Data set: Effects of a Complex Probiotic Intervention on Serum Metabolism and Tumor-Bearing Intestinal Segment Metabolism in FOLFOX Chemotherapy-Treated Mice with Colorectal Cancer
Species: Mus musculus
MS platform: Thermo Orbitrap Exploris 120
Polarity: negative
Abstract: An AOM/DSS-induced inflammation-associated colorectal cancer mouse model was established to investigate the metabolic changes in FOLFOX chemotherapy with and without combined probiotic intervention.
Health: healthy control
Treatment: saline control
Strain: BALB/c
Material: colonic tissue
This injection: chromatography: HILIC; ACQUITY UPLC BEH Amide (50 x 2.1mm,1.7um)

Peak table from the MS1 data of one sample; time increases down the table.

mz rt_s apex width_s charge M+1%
85.948 35 2.2e5 3 - -
867.547 35 2.1e5 5 - -
270.206 35 2.0e5 4 - -
460.281 35 1.5e5 10 - -
415.304 35 1.5e5 4 - -
770.510 36 1.4e6 5 1 48
115.040 36 1.2e6 11 - -
241.082 36 9.4e5 3 - -
824.578 36 7.6e5 3 1 71
736.525 36 7.6e5 5 1 47
109.040 36 7.5e5 9 - -
912.520 36 7.3e5 7 1 41
760.526 36 6.6e5 4 1 51
810.506 36 6.4e5 5 1 76
826.596 36 6.3e5 3 1 47
893.583 36 6.3e5 3 - -
355.247 36 5.9e5 6 - -
834.503 36 5.5e5 4 - -
896.637 36 5.3e5 3 - -
850.595 36 5.3e5 3 1 44
304.077 36 4.7e5 3 - -
970.560 36 4.7e5 5 1 56
85.837 36 4.6e5 4 - -
890.591 36 3.9e5 3 - -
464.276 36 3.6e5 5 - -
256.191 36 3.4e5 4 - -
86.061 36 2.9e5 4 - -
732.495 36 2.9e5 4 - -
83.506 36 2.4e5 4 - -
389.208 36 2.4e5 6 - -
96.512 36 2.2e5 3 - -
260.034 36 1.8e5 4 - -
201.112 36 1.6e5 4 - -
80.279 36 1.1e6 5 - -
82.946 36 1.0e6 5 - -
180.015 36 1.0e6 5 - -
843.548 36 8.6e5 7 1 59
142.060 36 7.1e5 5 - -
321.090 36 7.0e5 7 - -
83.170 36 6.5e5 5 - -
